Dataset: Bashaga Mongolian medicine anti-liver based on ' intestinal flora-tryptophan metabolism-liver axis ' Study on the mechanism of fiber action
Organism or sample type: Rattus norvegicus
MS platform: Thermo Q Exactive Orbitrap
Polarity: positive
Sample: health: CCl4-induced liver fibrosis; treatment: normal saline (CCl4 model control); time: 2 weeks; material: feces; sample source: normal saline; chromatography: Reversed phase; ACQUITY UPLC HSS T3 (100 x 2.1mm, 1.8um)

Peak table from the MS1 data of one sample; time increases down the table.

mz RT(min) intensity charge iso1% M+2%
905.395 3.58 2.1e6 1 51 -
494.311 3.58 1.8e6 - - -
347.243 3.58 1.7e6 - - -
197.118 3.58 1.7e6 - - -
442.209 3.58 1.5e6 2 46 -
883.413 3.58 1.5e6 - - -
316.155 3.58 1.4e6 - - -
329.139 3.58 1.3e6 - - -
337.238 3.58 1.3e6 - - -
225.076 3.58 1.2e6 - - -
335.222 3.58 1.1e6 - - -
675.289 3.58 1.1e6 - - -
476.301 3.58 1.1e6 - - -
353.233 3.58 1.0e6 - - -
464.312 3.58 9.8e5 1 30 -
567.187 3.58 9.8e5 - - -
321.243 3.58 8.6e5 - - -
247.170 3.58 8.6e5 - - -
265.180 3.58 8.5e5 - - -
209.081 3.58 8.2e5 - - -
411.236 3.58 8.1e5 - - -
333.206 3.58 7.9e5 - - -
445.295 3.58 7.6e5 - - -
467.276 3.58 7.6e5 - - -
461.301 3.58 7.4e5 - - -
375.264 3.58 7.0e5 - - -
233.118 3.58 6.8e5 - - -
447.311 3.58 6.6e5 - - -
323.258 3.58 6.5e5 - - -
436.269 3.58 6.3e5 - - -
355.248 3.58 6.2e5 - - -
341.269 3.58 6.2e5 - - -
263.164 3.58 6.2e5 - - -
333.243 3.58 6.1e5 - - -
283.191 3.58 5.8e5 - - -
161.060 3.58 5.7e5 - - -
397.257 3.58 5.5e5 - - -
303.232 3.58 5.4e5 - - -
459.311 3.58 5.4e5 - - -
323.186 3.58 5.4e5 - - -
339.180 3.58 4.9e5 - - -
301.217 3.58 4.8e5 - - -
430.226 3.58 4.7e5 - - -
385.238 3.58 4.6e5 - - -
341.196 3.58 4.6e5 - - -
463.306 3.58 4.0e5 - - -
469.293 3.58 4.0e5 - - -
359.222 3.58 4.0e5 - - -
133.065 3.58 3.9e5 - - -
607.179 3.58 3.9e5 - - -
263.128 3.58 3.9e5 - - -
501.320 3.58 3.8e5 - - -
307.264 3.58 3.8e5 - - -
391.210 3.58 3.8e5 - - -
475.306 3.58 3.6e5 - - -
405.155 3.58 3.6e5 - - -
387.144 3.58 3.4e5 - - -
457.295 3.58 3.3e5 - - -
473.290 3.58 3.1e5 - - -
311.128 3.58 2.9e5 - - -
653.307 3.62 1.6e6 1 47 -
424.197 3.62 1.0e6 - - -
466.328 3.62 9.7e5 - - -
251.201 3.62 6.9e5 - - -
359.270 3.62 5.6e5 - - -
471.311 3.62 4.2e5 - - -
389.124 3.62 3.4e5 - - -
430.304 3.62 2.9e5 - - -
368.214 3.62 2.9e5 - - -
517.329 3.65 6.4e5 - - -
269.211 3.65 6.2e5 - - -
102.536 3.65 4.7e5 - - -
325.274 3.65 4.2e5 - - -
360.274 3.65 2.9e5 - - -
475.342 3.65 2.0e5 - - -
602.223 3.69 1.6e6 - - -
363.180 3.69 1.3e6 - - -
399.143 3.69 9.5e5 - - -
403.353 3.69 9.4e5 - - -
480.317 3.69 8.8e5 - - -
181.086 3.69 8.4e5 - - -
432.242 3.69 8.1e5 - - -
636.311 3.69 7.4e5 - - -
585.197 3.69 6.6e5 - - -
457.331 3.69 5.2e5 - - -
321.169 3.69 3.6e5 - - -
114.074 3.69 3.5e5 - - -
289.216 3.69 2.7e5 - - -
246.243 3.73 1.7e6 - - -
267.196 3.73 3.0e5 - - -
459.163 3.76 2.0e6 - - -
655.272 3.76 1.2e6 - - -
405.264 3.76 9.1e5 1 30 -
130.065 3.76 7.7e5 - - -
405.191 3.76 7.5e5 - - -
339.253 3.76 7.2e5 - - -
139.112 3.76 4.7e5 - - -
657.290 3.76 3.8e5 - - -
607.312 3.76 3.2e5 - - -
650.316 3.76 2.9e5 - - -
277.180 3.76 2.5e5 - - -
117.070 3.76 1.9e5 - - -
354.236 3.76 1.7e5 - - -
191.071 3.76 1.6e5 - - -
327.232 3.80 1.9e6 - - -
635.308 3.80 1.6e6 - - -
375.181 3.80 1.3e6 - - -
190.050 3.80 1.2e6 - - -
365.233 3.80 9.2e5 - - -
387.253 3.80 8.9e5 1 37 -
403.248 3.80 8.1e5 - - -
331.227 3.80 6.3e5 - - -
427.321 3.80 5.1e5 - - -
351.232 3.80 4.5e5 - - -
341.247 3.80 3.6e5 - - -
409.311 3.80 3.3e5 - - -
425.251 3.80 3.1e5 - - -
241.143 3.80 3.1e5 - - -
299.201 3.80 2.7e5 - - -
293.186 3.80 2.4e5 - - -
205.123 3.80 2.2e5 - - -
445.332 3.80 2.0e5 - - -
357.243 3.80 2.0e5 - - -
351.253 3.83 1.6e6 - - -
455.316 3.83 1.2e6 1 31 -
609.328 3.83 9.6e5 - - -
384.238 3.83 7.7e5 - - -
281.138 3.83 7.7e5 - - -
347.222 3.83 7.0e5 - - -
369.242 3.83 6.3e5 - - -
237.112 3.83 4.7e5 - - -
441.300 3.83 4.5e5 - - -
359.258 3.83 4.4e5 - - -
461.327 3.83 4.3e5 - - -
423.289 3.83 2.9e5 - - -
461.289 3.83 2.6e5 - - -
505.352 3.83 2.5e5 - - -
257.190 3.83 2.4e5 - - -
112.520 3.83 2.2e5 - - -
401.232 3.83 2.2e5 - - -
491.337 3.83 2.0e5 - - -
200.245 3.87 1.5e6 - - -
132.081 3.87 9.5e5 - - -
645.253 3.87 8.9e5 - - -
385.128 3.87 8.0e5 - - -
373.306 3.87 6.5e5 - - -
443.316 3.87 4.6e5 - - -
113.035 3.87 3.9e5 - - -
423.325 3.87 3.8e5 - - -
489.321 3.87 3.7e5 - - -
563.355 3.87 3.6e5 - - -
449.327 3.87 3.4e5 - - -
417.263 3.87 3.3e5 - - -
299.237 3.87 3.2e5 - - -
353.248 3.91 1.3e6 1 22 -
369.225 3.94 2.1e6 - - -
427.267 3.94 1.9e6 - - -
167.013 3.94 1.7e6 - - -
329.232 3.94 1.6e6 - - -
363.301 3.94 1.6e6 1 22 -
110.522 3.94 1.5e6 - - -
473.327 3.94 1.4e6 1 34 -
401.162 3.94 1.4e6 - - -
363.253 3.94 1.3e6 - - -
407.279 3.94 1.1e6 - - -
613.360 3.94 6.7e5 - - -
195.994 3.94 5.9e5 - - -
471.348 3.94 5.2e5 - - -
369.263 3.94 3.2e5 - - -
489.358 3.94 2.5e5 - - -
177.164 3.94 1.8e5 - - -
182.118 3.98 5.5e5 - - -
399.253 3.98 1.8e5 - - -
190.086 4.01 7.0e5 - - -
130.065 4.01 6.3e5 - - -
391.285 4.05 1.7e6 1 26 -
246.059 4.05 1.6e6 - - -
329.184 4.05 1.2e6 - - -
333.264 4.05 8.3e5 - - -
219.102 4.05 5.4e5 - - -
135.117 4.05 4.2e5 - - -
407.206 4.05 4.1e5 - - -
301.216 4.05 3.1e5 - - -
472.349 4.05 2.8e5 - - -
361.238 4.05 2.7e5 - - -
245.154 4.05 2.4e5 - - -
613.228 4.05 1.8e5 - - -
407.295 4.05 1.8e5 - - -
139.075 4.05 1.4e5 - - -
116.071 4.05 1.2e5 - - -
297.243 4.09 1.4e6 - - -
279.232 4.09 1.2e6 - - -
367.332 4.09 9.6e5 - - -
214.253 4.09 8.0e5 - - -
422.181 4.09 5.2e5 - - -
405.155 4.09 1.8e5 - - -
371.243 4.09 1.4e5 - - -
112.520 4.09 1.4e5 - - -
333.243 4.12 1.4e6 1 26 -
302.233 4.12 3.7e5 - - -
